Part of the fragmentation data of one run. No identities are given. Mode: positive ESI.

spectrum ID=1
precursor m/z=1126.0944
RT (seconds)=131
mass	Relative intensity
205.0969	100
188.0700	58
206.0990	19
922.0007	18
528.5945	12
205.1378	11
175.1163	11
849.0612	10
931.4387	10
176.0963	9
157.0149	9
242.8994	8
820.4839	8
243.0636	8
766.9973	8
146.0638	8
906.8271	7
878.2396	7
708.5457	6
462.1533	6
871.7188	6
810.3970	6
721.3495	6
923.0385	5
188.2212	5
723.0643	5
866.7197	5
206.1309	4

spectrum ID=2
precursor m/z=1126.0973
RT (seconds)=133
mass	Relative intensity
205.0958	100
188.0697	60
206.0994	31
922.0121	24
189.0725	16
923.0040	8
130.0686	8
1041.2661	7
227.0778	7
437.0728	6
899.0984	6
272.0769	6
146.0578	6
100.0987	6
763.1326	6
251.8060	6
576.8638	5
203.0490	5
615.3107	5
159.0842	5
859.9451	5
868.9514	5
784.0140	4
942.0862	4
175.1191	4
967.0139	4
1075.1227	4
931.4636	4

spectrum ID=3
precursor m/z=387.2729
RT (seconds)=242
mass	Relative intensity
205.1318	100
178.1192	21
110.0707	18
240.9827	8
84.0845	7
235.1004	7
155.9955	7
99.0929	7
169.9883	7
263.0447	7
265.0215	7
202.1324	7
206.1347	6
375.0167	6
185.0739	6
110.0894	6
205.1676	6
249.1635	6
142.0795	6
185.1631	6
151.0891	6
154.9397	6
181.9449	6
97.1005	6
146.9711	6
179.0420	6
181.1199	5
243.1227	5

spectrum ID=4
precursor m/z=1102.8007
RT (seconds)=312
mass	Relative intensity
562.8950	100
540.9117	69
542.9116	65
560.8967	53
564.8940	46
541.9167	29
563.9014	24
543.9119	24
561.8989	14
565.8920	13
544.9125	12
538.9105	11
540.9853	7
482.9312	5
543.0267	4
563.9592	4
545.9044	4
560.9740	4
298.7371	3
580.8995	3
428.6732	3
578.9136	3
565.9966	3
566.9052	3
605.9141	3
356.2225	3
539.9215	3
500.9431	3

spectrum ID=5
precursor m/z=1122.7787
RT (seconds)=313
mass	Relative intensity
584.8729	100
580.8644	56
582.8812	45
583.8876	29
585.8809	29
578.8651	22
564.9189	20
541.0341	20
581.8702	13
602.8793	13
317.2664	12
540.9066	12
561.9039	11
579.8611	11
586.8082	11
397.2832	10
564.7866	10
836.4414	10
718.8429	10
577.8716	9
586.8739	9
1015.4182	9
560.8866	9
538.4341	9
518.2941	9
576.8495	9
580.9387	9
583.3688	9

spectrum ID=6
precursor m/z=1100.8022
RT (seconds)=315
mass	Relative intensity
540.9166	100
560.8933	83
562.8987	83
542.9131	40
563.8971	37
564.8981	35
538.9118	28
561.8981	20
541.9149	17
581.9074	13
565.8970	12
1006.7914	11
564.9904	11
498.9467	10
1039.1963	10
539.9159	10
541.4277	10
834.9366	10
245.1821	9
582.9053	9
237.1042	9
377.4111	9
909.5002	9
578.9069	8
637.2834	8
539.2929	8
542.0385	7
560.9907	7

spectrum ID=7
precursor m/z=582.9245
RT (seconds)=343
mass	Relative intensity
540.9137	100
354.9461	58
352.9490	58
491.1952	58
542.9135	50
538.9138	44
379.0358	41
492.1987	37
539.9147	28
380.0361	26
381.0329	26
152.9996	24
353.9536	23
355.9489	22
543.9105	22
409.1584	21
541.9103	20
211.0762	18
101.1057	16
444.9192	16
438.1839	16
382.0385	16
277.0874	15
202.9598	15
199.0919	15
364.9197	15
411.1725	15
484.1573	15

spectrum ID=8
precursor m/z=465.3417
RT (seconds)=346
mass	Relative intensity
184.0734	100
148.0649	13
333.1967	13
114.0647	12
197.1361	12
142.0962	11
313.1413	11
267.1098	11
406.2164	11
135.0025	11
337.2474	10
130.0733	10
189.0980	10
267.1943	10
339.1520	10
124.9995	10
185.0769	9
79.0526	9
229.1105	9
244.2587	9
284.9647	9
450.2368	9
345.1120	9
373.2138	9
178.0593	9
198.9881	8
225.0487	8
309.1060	8

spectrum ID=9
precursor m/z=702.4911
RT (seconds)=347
mass	Relative intensity
288.2892	100
289.2941	25
290.2979	14
200.9276	6
307.1899	5
182.0818	5
246.9815	5
310.2635	5
288.3470	5
564.8771	5
472.9510	4
363.9328	4
420.2578	4
588.1965	4
207.0685	4
399.1521	4
86.0958	4
502.8084	4
479.0182	4
522.9664	4
304.2807	4
401.0646	4
423.0948	4
609.3498	4
258.1481	4
292.2487	4
524.9184	4
604.7216	4

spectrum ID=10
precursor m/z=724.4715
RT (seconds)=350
mass	Relative intensity
437.1944	100
438.1954	50
541.2429	14
419.2569	13
439.1967	12
369.0970	12
374.2090	12
437.2687	12
378.9576	11
412.6963	11
687.8581	11
141.1003	11
270.9865	11
177.1083	10
417.1538	10
311.1675	10
424.1808	10
298.2773	10
323.2287	10
512.1179	10
538.2365	10
588.8524	10
635.1779	9
292.8879	9
507.0608	9
547.1599	9
473.1543	9
240.1134	9

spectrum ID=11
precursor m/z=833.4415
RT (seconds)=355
mass	Relative intensity
437.1946	100
438.1975	32
455.1214	11
141.0602	10
656.0010	10
427.4851	9
462.2438	9
213.0348	9
439.2022	9
309.8224	9
480.8994	9
279.2056	9
406.7373	8
301.1197	8
336.0037	8
433.1508	8
552.1744	8
291.1893	8
419.0891	8
478.9176	8
609.1387	8
435.0932	8
438.3167	8
567.4169	8
278.8702	7
339.1482	7
583.0974	7
623.2061	7

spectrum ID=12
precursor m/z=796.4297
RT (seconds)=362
mass	Relative intensity
303.2290	100
304.2296	26
321.2401	19
423.1747	14
453.1621	14
305.2443	12
379.2481	10
303.3102	10
419.1373	9
219.1356	9
196.0154	9
317.2805	9
392.0193	9
593.0459	9
365.1164	9
307.2556	8
419.1943	8
634.3655	8
613.9996	8
665.1606	8
142.9384	8
247.9818	8
322.2747	8
319.2025	8
299.2698	8
387.1659	7
281.2484	7
337.1994	7

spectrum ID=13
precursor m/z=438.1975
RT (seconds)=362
mass	Relative intensity
438.1942	100
103.0355	28
303.1190	26
133.1012	16
205.0479	16
244.2596	16
259.0844	15
177.1345	14
320.9130	14
175.1085	13
212.0607	13
225.0722	12
212.1273	12
153.9218	11
209.1184	11
238.1133	11
277.1398	11
139.1260	11
169.0074	11
177.0287	11
220.0045	11
258.0615	11
281.1617	10
108.0424	10
237.1376	10
346.2350	10
187.0395	10
179.0152	10

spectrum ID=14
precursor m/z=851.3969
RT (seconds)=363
mass	Relative intensity
437.1934	100
438.1966	30
119.0844	12
416.2113	8
303.2273	8
439.1941	7
437.2493	7
289.2992	6
602.1132	5
543.6634	5
424.1824	5
81.0658	4
245.1382	4
419.2227	4
321.2407	4
388.7789	4
430.7127	4
286.9845	4
425.1163	4
522.2385	4
667.1254	4
426.1785	4
436.4786	4
205.1333	4
409.1657	4
399.2666	4
436.3665	4
569.0983	4

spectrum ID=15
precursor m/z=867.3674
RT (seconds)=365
mass	Relative intensity
453.1671	100
455.1706	41
437.1939	22
454.1684	18
431.1998	13
200.1729	11
382.1757	10
497.2320	10
301.1573	10
183.1184	8
226.1113	8
457.3331	8
120.0755	8
256.1396	8
323.0997	8
637.3582	8
513.7290	8
591.0002	8
213.1303	7
411.8845	7
446.1709	7
500.2659	7
239.1469	7
323.2126	7
376.8009	7
738.0764	7
185.0846	7
489.9779	7

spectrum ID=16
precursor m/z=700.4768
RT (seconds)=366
mass	Relative intensity
286.2747	100
268.2633	48
288.2902	44
437.1901	34
287.2758	22
269.2638	15
289.2906	11
284.2232	10
175.0875	9
167.1442	9
475.0105	9
184.0692	9
143.0311	9
183.1130	9
221.0436	9
494.3083	9
476.9143	8
370.8898	8
439.2615	8
211.2569	8
460.7743	8
624.1487	8
119.0778	8
537.5167	8
562.2858	8
608.2014	8
268.3063	8
591.1210	8

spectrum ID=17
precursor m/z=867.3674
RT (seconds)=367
mass	Relative intensity
453.1673	100
454.1699	30
437.1919	19
455.1663	14
456.1772	11
207.9932	9
453.2524	9
768.3528	8
363.1631	8
261.1074	7
454.2183	7
598.9764	7
733.1542	7
279.1921	7
355.1692	7
541.2979	7
229.1133	7
254.1013	7
802.4160	7
509.9694	6
259.1229	6
291.0941	6
530.3789	6
681.4443	6
194.8622	6
455.2865	6
442.9815	6
567.9753	6

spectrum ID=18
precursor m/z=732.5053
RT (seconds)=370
mass	Relative intensity
318.2985	100
316.3189	45
437.1927	33
319.3032	24
300.2903	17
301.2941	12
320.3037	10
317.3218	9
438.1989	8
119.0852	7
416.2404	6
214.1123	6
135.0947	5
316.3680	5
284.2935	5
316.2863	5
317.2162	5
366.0628	5
282.2778	5
439.1955	5
260.1606	5
453.2103	5
309.9550	5
355.2027	5
578.8754	4
198.1304	4
222.1918	4
256.2637	4

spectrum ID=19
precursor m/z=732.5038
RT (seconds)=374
mass	Relative intensity
318.3008	100
316.3202	74
437.1959	40
282.2857	28
319.3057	14
300.2868	14
317.3212	12
438.1953	10
321.2019	9
337.6930	8
133.1060	7
187.8699	7
357.1316	7
453.1675	7
119.0780	6
499.1647	6
140.0916	6
116.0712	6
377.0562	6
187.1160	6
454.1765	6
212.1133	6
320.3092	6
321.1024	6
323.2074	6
265.2451	6
601.0563	6
234.8874	6

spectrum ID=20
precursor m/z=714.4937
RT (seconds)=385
mass	Relative intensity
282.2786	100
300.2864	18
283.2823	15
301.2988	8
99.0830	7
208.2169	6
413.1927	5
160.1566	5
581.8447	5
85.0420	5
354.1397	5
505.2490	5
597.4303	5
109.1030	5
405.2110	5
576.5107	4
208.0964	4
373.2133	4
236.7460	4
324.0509	4
135.1132	4
405.1670	4
495.9139	4
107.0859	4
211.2008	4
297.1999	4
344.9639	4
316.3183	4

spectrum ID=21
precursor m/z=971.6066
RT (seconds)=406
mass	Relative intensity
518.3216	100
519.3246	29
496.3389	19
104.1063	12
498.3461	10
459.2476	10
518.4324	7
399.3590	7
497.3389	6
520.3322	6
421.3243	6
459.2991	5
518.0226	5
313.3238	5
178.1652	4
498.2467	4
512.5087	4
315.9718	4
105.1059	4
444.9834	4
535.5598	4
443.8310	4
485.7015	4
501.5605	4
872.4381	4
570.2656	4
672.3832	4
461.2523	3

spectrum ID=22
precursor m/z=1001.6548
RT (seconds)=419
mass	Relative intensity
522.3553	100
523.3632	41
104.1065	20
524.3613	15
544.3364	14
524.2627	10
545.3420	9
184.0682	8
405.2393	7
502.3015	7
514.6671	7
104.1261	7
184.0963	7
519.3179	7
480.3093	7
505.3880	7
522.6436	7
104.0794	6
552.4734	6
736.2421	6
366.1317	6
522.2795	6
305.9021	6
518.3037	6
472.8645	6
713.9967	6
523.4301	5
786.2149	5

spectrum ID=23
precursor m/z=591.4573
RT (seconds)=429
mass	Relative intensity
293.2098	100
321.2411	64
322.2408	23
294.2112	18
184.0740	17
291.1656	10
291.1928	9
294.2419	9
242.9277	8
86.0994	8
468.2809	8
256.9678	8
153.0601	8
505.3389	8
335.2098	7
312.3257	7
311.1394	7
107.0593	7
125.9843	7
335.1443	7
156.0229	6
252.0935	6
274.0251	6
333.2336	6
279.1558	6
291.1147	6
296.2928	6
204.0021	6

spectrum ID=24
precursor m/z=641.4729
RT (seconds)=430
mass	Relative intensity
343.2232	100
184.0727	47
344.2284	30
319.2245	20
321.2373	17
347.2191	17
299.1570	16
525.1967	14
485.3083	13
277.1371	13
237.1137	13
194.9986	12
387.2144	12
213.9586	12
346.2025	12
202.0366	12
243.2781	12
341.1929	12
328.3165	12
147.1161	12
186.0815	12
341.2788	12
345.2319	11
197.1223	11
341.3082	11
185.0661	11
342.2107	11
295.2640	11

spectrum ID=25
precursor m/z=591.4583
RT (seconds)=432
mass	Relative intensity
321.2391	100
293.2083	99
322.2412	22
294.2140	15
291.1909	12
184.0752	11
343.2236	9
149.0229	8
293.1707	8
292.1991	7
295.1099	7
451.2070	7
197.8399	7
314.2289	6
315.1916	6
135.0024	6
83.0738	6
149.1310	6
207.1742	6
322.2786	6
86.0938	6
249.1572	6
334.2059	5
281.8289	5
411.3846	5
294.1712	5
295.1873	5
375.2285	5

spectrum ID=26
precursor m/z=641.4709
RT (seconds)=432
mass	Relative intensity
343.2224	100
184.0732	27
344.2275	26
345.2071	10
321.2366	9
341.2029	8
339.2140	8
355.1880	8
638.3891	7
233.2297	7
357.1969	7
347.2696	7
269.3135	7
349.1858	7
343.2755	7
171.1176	6
639.3538	6
242.2866	6
340.1958	6
419.1824	6
337.2070	6
343.0800	6
421.1872	6
87.1002	6
325.2401	6
351.1833	6
403.1969	6
575.2087	6

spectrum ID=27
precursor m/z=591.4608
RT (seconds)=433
mass	Relative intensity
321.2394	100
293.2077	68
291.1907	20
322.2454	18
294.2401	18
184.0709	17
149.0211	13
294.2140	11
263.2317	9
293.1754	9
205.0832	8
291.1180	8
314.2430	7
317.2090	7
433.2416	7
125.0933	6
339.2433	6
183.0405	6
363.3033	6
365.1387	6
293.0782	6
138.1337	6
147.0796	6
408.1958	6
295.1819	6
273.1799	6
292.1601	6
175.1507	6

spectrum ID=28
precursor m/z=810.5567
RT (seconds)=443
mass	Relative intensity
184.0728	100
341.3044	47
482.3229	38
526.2819	32
810.5529	26
155.0312	26
527.2903	26
161.1089	25
520.2667	24
623.3098	24
483.3301	24
161.1317	22
163.1109	20
597.4012	19
554.2592	19
247.2058	19
334.3076	18
638.3724	18
444.2458	18
431.2536	18
185.0824	17
323.1998	17
462.2690	17
794.6469	17
491.4222	16
503.4054	16
674.3383	16
274.1202	16

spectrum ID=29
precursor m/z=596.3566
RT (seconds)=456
mass	Relative intensity
455.3380	100
301.1368	59
457.3353	46
319.2237	42
456.3397	38
341.3053	30
113.1537	28
184.0768	26
302.1478	22
198.1871	22
115.0422	21
87.0465	21
321.2393	21
303.1483	21
117.0564	19
164.9315	19
339.2878	19
342.3226	18
293.1808	18
244.2621	18
183.9671	17
267.2661	17
362.2061	17
298.1684	17
142.9483	17
157.0827	17
367.3256	17
225.2279	17

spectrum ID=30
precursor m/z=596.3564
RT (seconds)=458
mass	Relative intensity
455.3384	100
319.2206	31
109.0997	30
456.3382	29
189.0864	27
341.3057	21
323.2222	19
123.1220	18
293.2132	15
93.0711	14
353.1763	14
109.0659	14
361.0723	14
167.1396	13
235.1801	13
277.2047	13
292.2798	13
429.1315	12
319.2888	12
320.2272	12
209.0214	12
482.1218	12
87.0429	12
150.0212	12
299.6939	12
443.2464	12
335.2068	11
149.0246	11

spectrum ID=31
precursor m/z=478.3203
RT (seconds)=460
mass	Relative intensity
478.3200	100
184.0706	15
434.2535	13
84.0843	12
165.1102	11
127.1137	11
217.1191	11
463.2233	10
102.0634	10
463.3401	10
244.1314	10
113.0564	10
475.3926	10
255.1866	9
321.2378	9
349.7547	9
363.0286	9
214.1127	9
158.0882	9
105.0654	9
149.0608	9
438.9332	8
449.2758	8
272.9142	8
302.2385	8
197.0357	8
253.2058	8
279.1925	8

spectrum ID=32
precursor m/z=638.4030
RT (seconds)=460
mass	Relative intensity
184.0730	100
185.0736	12
335.2259	8
341.3044	8
636.4161	7
577.1323	6
263.2011	6
279.1028	6
242.1972	6
116.0413	6
327.1181	6
302.1521	6
363.2394	6
164.9314	6
282.3134	5
343.2241	5
459.2360	5
227.0512	5
362.2248	5
362.2929	5
418.3246	5
619.6140	5
318.0922	5
341.0988	5
498.3795	5
104.1079	5
326.1086	5
496.3929	5

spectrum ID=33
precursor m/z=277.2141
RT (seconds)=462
mass	Relative intensity
149.0222	100
121.0249	42
150.0262	23
131.0910	17
172.1111	14
193.0548	13
231.2005	13
93.0307	12
155.0909	12
175.0589	12
197.0609	12
151.0722	11
95.0897	11
190.1438	11
211.0031	11
260.2093	11
191.0851	11
91.0535	11
174.0557	11
177.1270	11
204.1158	11
109.0783	10
123.1138	10
125.0624	10
132.0464	10
121.0986	9
170.9957	9
139.0229	9

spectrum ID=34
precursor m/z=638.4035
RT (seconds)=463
mass	Relative intensity
184.0724	100
497.3874	15
321.2394	13
185.0765	12
198.1198	12
341.3016	12
335.2587	11
447.2976	11
246.3103	10
619.3666	10
155.0969	10
381.2248	10
382.2657	10
136.0044	9
164.9288	9
225.1591	9
284.1164	9
452.2510	9
356.2906	9
363.2507	9
495.4057	9
226.1116	9
353.2243	9
349.2641	9
638.3981	9
184.0452	9
296.2245	9
340.2035	9

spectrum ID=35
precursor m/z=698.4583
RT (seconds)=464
mass	Relative intensity
184.0745	100
664.4592	20
184.1045	12
665.4587	11
550.3336	10
478.3295	9
260.0296	8
282.1117	7
424.2119	7
222.0899	7
333.2501	7
353.3438	7
356.1968	7
104.1079	6
81.9453	6
240.0919	6
375.1826	6
396.2600	6
296.1253	6
447.3564	6
86.0995	6
340.1485	6
367.2091	6
394.1870	6
413.2660	6
429.7941	6
434.2894	6
503.1786	6

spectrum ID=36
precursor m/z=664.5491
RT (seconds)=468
mass	Relative intensity
366.2974	100
321.2384	82
367.2978	34
322.2446	28
184.0715	19
363.2518	15
321.2038	13
403.2094	10
365.2403	9
204.0902	9
247.1254	8
184.0237	8
329.8129	8
487.1492	8
185.1931	8
266.1816	8
304.0695	8
515.4525	8
168.0890	8
96.0458	7
364.2871	7
533.0153	7
269.1280	7
369.1612	7
368.2980	7
125.0602	7
349.2536	7
348.2137	7

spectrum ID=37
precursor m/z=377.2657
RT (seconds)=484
mass	Relative intensity
182.0849	100
183.0838	92
196.1033	75
313.1767	69
129.0755	60
377.2652	59
80.9443	58
149.0924	57
173.1416	55
91.0512	54
187.0671	53
115.8529	52
125.0913	51
291.8175	51
314.2259	51
308.3445	50
375.2136	50
201.1701	50
279.1826	50
131.0842	49
117.0693	48
375.2906	48
127.0756	46
169.1008	46
255.1454	46
169.0775	45
195.0930	45
148.0844	44

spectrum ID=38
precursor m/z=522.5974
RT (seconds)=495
mass	Relative intensity
522.5952	100
270.2779	27
184.0738	21
167.0803	18
164.9366	17
355.0463	15
346.2692	14
177.1694	14
343.2095	14
451.2289	14
151.0845	14
190.0999	14
284.2574	14
104.1069	13
270.3241	13
449.2971	13
311.2666	13
264.1134	12
288.3136	12
192.0756	12
505.5629	12
226.2433	12
305.2527	12
120.0453	12
283.1257	12
307.1624	12
385.2917	12
265.2550	11

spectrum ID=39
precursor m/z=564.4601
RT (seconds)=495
mass	Relative intensity
564.4629	100
270.2814	48
321.2080	38
265.1401	16
85.0458	15
438.2462	13
546.4442	13
102.0895	12
134.0572	12
154.0972	12
221.1209	12
293.1193	12
309.1651	12
363.2545	12
390.1802	12
389.3011	11
99.0475	11
219.1772	11
289.1814	11
271.1175	11
287.3151	11
361.2795	11
271.2792	11
322.2063	11
140.0657	10
281.1689	10
88.0732	10
237.1411	10

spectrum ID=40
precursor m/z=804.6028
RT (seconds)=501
mass	Relative intensity
184.0734	100
133.0837	27
177.1112	20
591.3530	19
507.2898	19
804.6127	17
131.0729	17
166.0388	17
89.0592	16
164.0120	16
592.3798	15
237.1628	15
274.0999	15
113.1263	14
48.9958	14
304.2673	14
321.1490	13
224.0214	13
376.2157	13
87.0428	13
365.2010	13
126.0515	13
396.3024	13
295.0833	13
335.2177	12
468.3676	12
483.2658	12
477.2238	12

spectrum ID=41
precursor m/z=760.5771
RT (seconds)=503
mass	Relative intensity
184.0717	100
177.1111	27
760.5809	26
403.2212	24
86.0995	19
265.1706	17
362.3495	17
142.9458	17
393.2961	17
590.5356	17
341.3006	16
352.2834	16
434.3432	16
307.2248	15
351.2171	15
149.1287	15
181.0479	15
210.1261	15
461.2700	15
507.4100	15
313.2858	15
173.1258	14
221.1401	14
503.3881	14
134.0917	14
531.0389	14
758.4760	14
362.1868	14

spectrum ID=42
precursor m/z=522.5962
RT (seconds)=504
mass	Relative intensity
522.5959	100
184.0707	16
520.5959	9
265.2254	9
340.2103	9
286.3319	9
131.0886	8
142.9456	8
199.0889	8
284.2971	8
329.2856	8
116.0690	8
320.2549	8
153.1657	7
494.4191	7
269.2516	7
197.0132	7
202.1663	7
239.0671	7
130.0664	7
179.1723	7
387.2796	7
475.3054	7
249.1604	7
209.0697	6
222.8918	6
383.3497	6
410.3572	6

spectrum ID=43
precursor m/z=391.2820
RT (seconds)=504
mass	Relative intensity
77.0417	100
156.0924	64
196.1687	64
56.0064	63
110.0853	63
92.0553	61
255.1990	57
150.0281	55
187.0288	55
335.2897	54
105.0682	53
231.2093	53
231.9383	52
207.0255	51
349.1895	51
195.0927	50
326.2985	50
147.0338	49
269.0950	49
345.2743	48
240.1379	47
307.1096	47
358.2102	47
175.0981	46
249.1761	46
264.2745	46
319.1282	46
350.7514	46

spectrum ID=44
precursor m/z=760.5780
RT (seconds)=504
mass	Relative intensity
184.0731	100
403.2863	23
329.3073	18
489.3035	17
409.2064	17
407.2344	17
483.5358	16
295.1714	16
372.2157	16
127.1447	16
427.3575	16
760.5730	16
354.2970	15
589.5143	15
133.0855	15
342.1786	15
350.2415	14
406.3123	14
440.3039	14
185.0733	14
494.5682	14
177.1142	14
363.2504	14
405.2895	14
590.4353	14
365.2725	13
496.8708	13
590.4691	13

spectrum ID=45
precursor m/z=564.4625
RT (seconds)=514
mass	Relative intensity
564.4631	100
270.2786	90
271.2841	39
265.1438	38
235.1344	25
221.1170	21
237.1042	21
279.1709	17
200.8602	17
234.1083	17
256.2962	17
282.2755	17
155.1429	16
207.0802	16
233.1179	16
247.2536	16
518.4207	16
353.2956	15
503.3976	15
372.3200	15
199.0584	14
447.3611	14
485.2998	14
219.1700	14
235.1009	14
194.1281	14
301.1443	14
284.3312	14

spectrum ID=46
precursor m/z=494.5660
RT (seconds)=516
mass	Relative intensity
494.5661	100
242.2835	2
172.1204	2
143.9863	2
297.2278	2
430.3362	2
197.2311	2
164.9493	2
204.1811	2
492.9092	2
270.3128	2
436.3965	2
219.1802	2
247.1253	2
487.2150	2
99.1168	2
230.2403	2
476.3813	2
492.5575	2
184.0765	2
223.0879	2
230.1408	2
419.2399	2
240.2953	1
221.0883	1
76.0869	1
212.1088	1
388.2796	1

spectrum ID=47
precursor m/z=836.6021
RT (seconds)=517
mass	Relative intensity
184.0732	100
836.5969	24
718.5001	15
818.5935	14
180.0810	8
185.0751	8
617.5136	7
517.3878	6
834.6002	6
135.1042	6
304.2532	6
819.5857	6
678.4700	5
455.3423	5
483.2566	5
256.1337	5
435.2659	5
537.2780	5
567.3700	5
599.3325	5
186.0788	5
612.3962	5
555.2620	5
777.5834	5
552.3523	5
155.0116	5
539.4550	5
553.2496	5

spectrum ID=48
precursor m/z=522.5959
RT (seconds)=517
mass	Relative intensity
522.5974	100
270.3160	13
383.3480	7
475.3319	7
221.0056	7
359.1970	6
171.0684	6
184.0772	6
464.5420	6
273.2262	5
345.7994	5
137.1311	5
307.9884	5
251.1256	5
350.1750	5
124.0175	5
203.1287	5
251.1634	5
99.9179	5
507.4326	5
254.2919	5
99.0535	5
104.1079	5
132.1035	5
399.2556	5
139.0325	5
314.2787	5
360.3356	5

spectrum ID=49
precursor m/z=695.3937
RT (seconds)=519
mass	Relative intensity
695.3961	100
184.0737	28
379.2737	23
336.2573	21
364.2964	19
509.4130	18
690.4999	17
186.0275	15
387.1906	15
642.7210	14
135.1182	14
283.2657	14
421.2617	14
288.1889	13
429.3374	13
554.2842	13
371.2547	13
417.1145	13
140.0706	13
150.0966	13
368.2617	13
128.1064	12
205.0714	12
453.3642	12
110.0918	12
365.2657	12
393.2771	12
420.3157	12

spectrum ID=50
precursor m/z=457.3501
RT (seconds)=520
mass	Relative intensity
457.3512	100
112.0422	15
135.0466	13
118.0898	12
345.2013	12
226.2492	11
454.5003	11
184.0697	10
244.0324	10
455.3138	10
422.3149	9
97.1027	9
395.3296	9
162.1025	9
254.2890	9
362.2404	9
133.0741	9
109.1012	8
230.2527	8
342.3596	8
225.0342	8
229.1199	8
148.0845	8
436.1147	8
309.2893	8
121.1019	8
222.1925	8
341.3048	8

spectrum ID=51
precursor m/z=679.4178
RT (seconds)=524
mass	Relative intensity
184.0732	100
679.4169	58
321.2411	41
662.6055	16
375.2807	16
379.2826	15
125.0011	15
280.2621	14
377.3044	13
323.1966	13
677.4014	13
373.2728	13
421.2473	12
322.2544	12
349.2661	11
303.9134	10
380.2832	10
421.3385	10
122.1130	10
109.1031	10
83.0811	9
152.0951	9
298.2615	9
319.2587	9
321.2021	8
325.2762	8
404.0439	8
512.2574	8

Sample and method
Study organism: Homo sapiens
Instrument: maXis
Material: fermented food
Study: CF Sputum vs. Food
